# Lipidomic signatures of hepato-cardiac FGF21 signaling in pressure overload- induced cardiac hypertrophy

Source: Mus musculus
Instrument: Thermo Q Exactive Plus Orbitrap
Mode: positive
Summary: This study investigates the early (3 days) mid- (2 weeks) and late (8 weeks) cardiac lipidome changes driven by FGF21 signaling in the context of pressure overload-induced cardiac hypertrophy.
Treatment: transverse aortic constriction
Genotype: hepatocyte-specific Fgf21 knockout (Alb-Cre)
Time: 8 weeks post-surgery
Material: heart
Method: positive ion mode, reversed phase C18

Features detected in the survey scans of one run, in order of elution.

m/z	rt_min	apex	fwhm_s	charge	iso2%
178.086	1.39	3.7e5	64	-	-
233.129	1.43	3.7e5	21	-	-
557.399	1.45	3.3e5	23	-	-
151.112	1.48	3.5e5	42	-	-
307.202	1.52	3.7e5	17	-	-
158.137	1.55	3.1e5	19	-	-
320.281	1.61	3.3e5	22	-	-
245.176	1.61	3.1e5	21	-	-
180.158	1.65	4.3e5	49	-	-
159.121	1.71	3.3e5	13	-	-
157.097	1.74	3.6e5	64	-	-
263.195	1.77	3.0e5	15	-	-
317.234	1.80	3.9e5	72	-	-
187.108	1.80	3.9e5	40	-	-
236.212	1.80	3.7e5	19	-	-
272.212	1.83	3.5e5	23	-	-
189.102	1.86	3.5e5	43	-	-
279.182	1.90	4.1e5	54	-	-
321.254	1.90	4.0e5	36	-	-
293.245	1.90	3.8e5	76	-	-
188.165	1.90	3.6e5	17	-	-
242.150	1.90	3.5e5	45	-	-
268.238	1.93	3.9e5	57	-	-
331.249	1.93	3.5e5	25	-	-
198.197	1.96	3.4e5	10	-	-
307.202	1.99	3.7e5	17	-	-
170.129	2.05	3.9e5	42	-	-
245.176	2.05	2.9e5	15	-	-
168.121	2.12	2.9e5	10	-	-
218.154	2.15	4.2e5	144	-	-
236.140	2.15	4.2e5	29	-	-
202.180	2.15	3.7e5	66	-	-
193.161	2.15	3.2e5	15	-	-
163.108	2.15	2.8e5	17	-	-
193.153	2.18	3.3e5	19	-	-
186.128	2.24	3.3e5	34	-	-
265.166	2.37	3.5e5	43	-	-
198.197	2.37	3.3e5	25	-	-
209.201	2.43	3.3e5	21	-	-
236.212	2.50	3.6e5	59	-	-
259.165	2.50	3.2e5	21	-	-
285.334	2.53	4.1e5	17	-	-
151.112	2.53	3.5e5	30	-	-
543.383	2.53	3.2e5	38	-	-
178.108	2.56	4.1e5	93	-	-
158.137	2.56	3.9e5	11	-	-
170.129	2.56	3.0e5	9	-	-
163.108	2.59	3.3e5	11	-	-
265.210	2.62	4.9e5	74	-	-
171.157	2.62	3.2e5	23	-	-
321.276	2.71	4.2e5	76	-	-
193.161	2.71	3.2e5	28	-	-
159.113	2.75	7.3e5	17	-	-
223.155	2.75	6.3e5	187	-	-
231.161	2.75	5.8e5	28	-	-
162.103	2.75	5.5e5	195	-	-
290.186	2.75	5.5e5	340	-	-
308.197	2.75	5.1e5	57	-	-
265.166	2.75	4.8e5	28	-	-
256.166	2.75	4.4e5	17	-	-
284.197	2.75	4.3e5	20	-	-
157.097	2.75	4.2e5	36	-	-
263.195	2.75	4.1e5	11	-	-
280.221	2.75	4.0e5	41	-	-
264.182	2.75	3.9e5	41	-	-
295.260	2.75	3.9e5	26	-	-
186.128	2.75	3.6e5	19	-	-
236.187	2.78	1.2e6	144	-	-
216.171	2.78	1.0e6	10	-	-
202.119	2.78	9.1e5	10	-	-
230.186	2.78	8.7e5	10	-	-
254.150	2.78	7.1e5	15	-	-
276.171	2.78	6.7e5	299	-	-
187.108	2.78	6.6e5	62	-	-
282.218	2.78	6.4e5	334	-	-
170.129	2.78	6.3e5	32	-	-
307.213	2.78	6.3e5	70	-	-
267.229	2.78	6.3e5	108	-	-
293.197	2.78	6.1e5	211	-	-
293.245	2.78	6.1e5	15	-	-
294.181	2.78	6.0e5	260	-	-
245.176	2.78	5.9e5	17	-	-
321.254	2.78	5.6e5	19	-	-
320.245	2.78	5.6e5	224	-	-
224.187	2.78	5.6e5	122	-	-
236.140	2.78	5.5e5	42	-	-
249.215	2.78	5.3e5	146	-	-
285.181	2.78	5.3e5	218	-	-
211.155	2.78	5.2e5	115	-	-
272.212	2.78	4.9e5	13	-	-
198.197	2.78	4.9e5	17	-	-
228.134	2.78	4.8e5	134	-	-
313.212	2.78	4.8e5	17	-	-
304.202	2.78	4.6e5	179	-	-
317.234	2.78	4.6e5	75	-	-
319.249	2.78	4.4e5	96	-	-
310.212	2.78	4.4e5	13	-	-
238.199	2.78	4.1e5	15	-	-
268.238	2.78	4.1e5	59	-	-
228.150	2.78	4.0e5	91	-	-
543.383	3.06	4.4e5	26	-	-
202.180	3.06	4.1e5	19	-	-
272.176	3.06	3.4e5	15	-	-
212.148	3.09	4.4e5	153	-	-
293.186	3.13	4.5e5	123	-	-
262.203	3.13	3.8e5	32	-	-
189.132	3.13	3.6e5	11	-	-
253.210	3.15	4.8e5	231	-	-
661.493	3.15	3.8e5	17	-	-
187.123	3.18	4.8e5	220	-	-
617.467	3.18	4.1e5	42	-	-
573.441	3.21	3.6e5	19	-	-
256.166	3.25	4.0e5	19	-	-
331.249	3.25	3.6e5	39	-	-
170.137	3.31	4.5e5	171	-	-
838.560	3.34	1.1e6	15	-	-
152.071	3.34	4.3e5	12	-	-
279.181	3.34	3.9e5	21	-	-
681.651	3.37	8.5e5	101	1	-
212.148	3.37	4.8e5	65	-	-
263.195	3.37	3.9e5	12	-	-
163.108	3.43	4.1e5	15	-	-
242.150	3.43	3.9e5	17	-	-
293.186	3.46	4.7e5	84	-	-
187.108	3.49	3.6e5	15	-	-
702.623	3.53	5.7e5	78	-	-
163.087	3.53	4.6e5	183	-	-
307.202	3.53	4.6e5	88	-	-
254.150	3.53	4.5e5	69	-	-
543.384	3.53	3.8e5	18	-	-
160.097	3.53	3.5e5	15	-	-
180.158	3.56	4.4e5	41	-	-
275.175	3.56	4.2e5	66	-	-
228.150	3.59	4.6e5	43	-	-
308.197	3.59	4.3e5	28	-	-
307.249	3.62	5.1e5	224	-	-
178.086	3.62	5.1e5	107	-	-
275.187	3.62	5.1e5	184	-	-
236.212	3.62	4.3e5	81	-	-
294.265	3.65	5.3e5	292	-	-
193.097	3.65	4.9e5	13	-	-
817.723	3.65	4.3e5	47	-	-
617.467	3.65	4.0e5	13	-	-
310.212	3.65	3.8e5	13	-	-
238.107	3.69	4.8e5	84	-	-
320.281	3.69	4.7e5	30	-	-
170.129	3.69	4.4e5	24	-	-
198.197	3.69	4.1e5	62	-	-
705.520	3.69	4.0e5	43	-	-
557.399	3.71	6.1e5	184	-	-
161.116	3.71	5.5e5	311	-	-
262.199	3.71	5.1e5	248	-	-
321.276	3.74	5.1e5	118	-	-
202.180	3.77	4.1e5	54	-	-
242.150	3.77	3.8e5	17	-	-
340.394	3.84	5.6e5	137	-	-
181.145	3.84	4.4e5	52	-	-
151.112	3.84	4.1e5	28	-	-
310.224	3.84	3.8e5	15	-	-
272.212	3.87	4.0e5	28	-	-
189.102	3.87	4.0e5	19	-	-
188.165	3.87	3.9e5	13	-	-
252.179	3.90	5.3e5	181	-	-
310.212	3.90	3.9e5	19	-	-
245.176	3.90	3.9e5	11	-	-
331.249	3.93	4.8e5	19	-	-
187.108	3.97	4.1e5	20	-	-
802.539	3.99	1.1e6	7	-	-
241.166	4.02	4.3e5	15	-	-
152.126	4.05	4.5e5	79	-	-
866.592	4.12	7.3e5	17	-	-
211.155	4.15	4.7e5	47	-	-
268.238	4.18	4.6e5	95	-	-
243.186	4.22	4.5e5	107	-	-
543.383	4.22	3.9e5	9	-	-
285.236	4.28	5.5e5	275	-	-
283.202	4.28	5.0e5	222	-	-
297.229	4.28	3.8e5	17	-	-
162.113	4.30	6.5e5	216	-	-
154.142	4.30	5.3e5	303	-	-
262.155	4.30	5.3e5	158	-	-
319.249	4.30	4.7e5	101	-	-
262.203	4.30	3.9e5	26	-	-
280.238	4.30	3.9e5	13	-	-
236.140	4.34	4.3e5	49	-	-
267.229	4.34	4.1e5	36	-	-
256.191	4.37	4.4e5	233	-	-
331.249	4.37	4.4e5	72	-	-
193.097	4.37	3.7e5	11	-	-
319.261	4.37	3.6e5	23	-	-
321.254	4.46	4.6e5	145	-	-
617.467	4.46	3.6e5	19	-	-
188.165	4.50	4.4e5	15	-	-
223.156	4.56	4.9e5	32	-	-
281.222	4.62	5.3e5	220	-	-
245.194	4.62	5.0e5	254	-	-
228.134	4.62	4.2e5	22	-	-
193.161	4.62	4.2e5	75	-	-
265.210	4.65	5.0e5	83	-	-
228.150	4.65	4.2e5	13	-	-
